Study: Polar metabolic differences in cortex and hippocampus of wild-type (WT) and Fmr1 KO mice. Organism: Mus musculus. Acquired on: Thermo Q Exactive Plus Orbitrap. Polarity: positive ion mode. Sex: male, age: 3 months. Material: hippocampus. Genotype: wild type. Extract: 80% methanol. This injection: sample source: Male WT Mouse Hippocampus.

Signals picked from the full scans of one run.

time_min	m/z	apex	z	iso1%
1.29	149.074	9.5e4	-	-
1.29	463.198	8.7e4	-	-
1.29	141.138	8.7e4	-	-
1.29	470.420	8.2e4	-	-
1.29	383.117	7.4e4	-	-
1.29	174.091	7.3e4	-	-
1.29	98.097	7.3e4	-	-
1.29	371.081	6.9e4	-	-
1.29	203.121	6.6e4	-	-
1.29	298.274	4.7e4	-	-
1.29	142.159	4.5e4	-	-
1.29	197.165	4.4e4	-	-
1.29	266.284	4.0e4	-	-
1.29	184.189	3.5e4	-	-
1.29	148.097	3.5e4	-	-
1.29	121.029	3.2e4	-	-
1.29	170.154	3.0e4	-	-
1.29	140.071	2.9e4	-	-
1.29	177.055	2.7e4	-	-
1.29	148.112	2.7e4	-	-
1.29	173.165	2.4e4	-	-
1.34	237.196	4.3e4	-	-
1.36	212.085	8.4e4	-	-
1.39	808.559	5.9e5	1	53
1.39	884.542	4.1e5	-	-
1.39	792.604	3.9e5	1	61
1.39	808.511	3.4e5	1	40
1.39	520.355	2.4e5	-	-
1.39	824.554	1.8e5	1	40
1.39	700.573	1.4e5	-	-
1.39	858.523	1.3e5	-	-
1.39	780.527	1.3e5	-	-
1.39	615.455	1.1e5	-	-
1.39	740.544	1.0e5	-	-
1.39	856.511	8.2e4	-	-
1.41	726.587	7.3e5	1	50
1.41	92.949	7.2e5	-	-
1.41	902.574	6.6e5	1	60
1.41	859.532	6.2e5	1	56
1.41	885.548	6.2e5	1	51
